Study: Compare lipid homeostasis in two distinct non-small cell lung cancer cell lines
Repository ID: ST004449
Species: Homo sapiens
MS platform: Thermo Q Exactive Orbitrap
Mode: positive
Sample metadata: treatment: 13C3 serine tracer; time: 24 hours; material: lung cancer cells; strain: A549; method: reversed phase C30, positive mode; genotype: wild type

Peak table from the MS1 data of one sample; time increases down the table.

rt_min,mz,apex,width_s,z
1.02,388.379,2.7e5,4,-
1.03,379.015,4.3e5,1,-
1.03,513.844,4.1e5,1,-
1.04,316.275,8.6e5,3,1
1.04,288.244,6.1e5,3,-
1.04,221.202,5.7e5,3,-
1.04,293.271,5.4e5,3,-
1.04,279.255,5.4e5,3,-
1.04,247.217,5.4e5,3,-
1.04,282.280,5.3e5,4,1
1.04,290.260,4.8e5,3,-
1.04,318.291,4.6e5,4,-
1.04,219.186,4.3e5,3,-
1.04,264.244,3.8e5,3,1
1.04,249.233,3.2e5,3,-
1.04,281.271,2.9e5,3,-
1.04,265.239,2.4e5,3,-
1.04,400.322,2.4e5,3,-
1.04,292.275,2.3e5,3,-
1.04,266.260,2.2e5,4,-
1.04,730.621,1.9e5,1,-
1.04,314.260,1.8e5,3,-
1.04,448.291,6.5e5,9,1
1.04,225.208,4.8e5,2,-
1.04,793.571,3.0e5,11,1
1.04,359.318,2.4e5,3,-
1.04,235.181,2.3e5,3,-
1.04,253.192,2.2e5,2,1
1.04,260.091,2.1e5,31,-
1.15,370.202,2.6e5,53,-
1.55,250.062,2.0e5,3,-
1.56,231.138,5.7e5,7,1
1.56,245.153,2.1e5,2,-
1.57,416.210,3.7e5,8,1
1.60,210.197,9.1e5,28,-
1.60,580.324,8.0e5,8,1
1.62,370.058,1.8e5,7,-
1.63,328.233,5.0e5,15,1
1.63,388.254,4.9e5,12,1
1.63,638.366,3.2e5,7,1
1.64,300.202,4.4e5,14,-
1.64,474.328,4.0e5,13,-
1.64,535.266,4.4e5,12,-
1.64,358.244,1.8e5,10,-
1.66,404.941,3.2e5,9,-
1.66,518.354,2.5e5,12,-
1.66,508.979,2.0e5,8,-
1.66,314.217,1.8e5,15,-
1.67,346.982,7.0e5,10,-
1.67,460.312,2.4e5,12,1
1.69,462.899,2.3e5,9,-
1.70,476.307,2.7e5,10,-
1.71,432.281,4.0e5,12,1
1.71,327.201,2.5e5,10,-
1.71,522.855,1.8e5,7,-
1.72,283.175,7.5e5,12,1
1.72,344.228,5.5e5,12,-
1.72,261.131,4.3e5,6,-
1.72,416.286,3.4e5,13,-
1.72,311.207,2.5e5,12,-
1.72,217.105,2.5e5,10,-
1.72,305.157,2.4e5,6,-
1.72,416.820,1.9e5,6,-
1.73,300.903,5.1e5,10,-
1.73,360.858,3.3e5,8,-
1.73,302.900,3.3e5,10,-
1.73,358.861,3.3e5,9,-
1.73,289.162,2.7e5,7,-
1.73,418.817,2.7e5,6,-
1.73,476.776,2.6e5,6,-
1.73,620.422,2.3e5,9,1
1.73,347.204,2.2e5,9,-
1.73,303.178,2.0e5,8,-
1.73,494.343,1.9e5,10,-
1.75,559.392,9.3e5,6,2
1.75,546.385,9.2e5,9,1
1.75,488.343,8.1e5,11,-
1.75,632.441,7.8e5,3,2
1.75,590.412,7.8e5,10,1
1.75,603.418,7.6e5,5,-
1.75,530.372,7.2e5,5,2
1.75,581.406,7.0e5,4,2
1.75,705.487,6.9e5,4,2
1.75,532.370,6.5e5,13,1
1.75,508.359,6.3e5,6,2
1.75,654.453,5.6e5,5,2
1.75,634.438,5.4e5,10,1
1.75,615.290,5.0e5,10,-
1.75,457.325,4.9e5,5,-
1.75,625.431,4.8e5,6,2
1.75,430.302,4.7e5,13,-
1.75,736.506,4.7e5,10,-
1.75,242.944,4.6e5,12,-
1.75,552.385,4.5e5,7,2
1.75,267.180,4.4e5,12,-
1.75,342.249,4.2e5,16,-
1.75,312.238,4.1e5,12,-
1.75,372.259,4.0e5,14,1
1.75,647.445,3.9e5,7,-
1.75,348.326,3.9e5,8,1
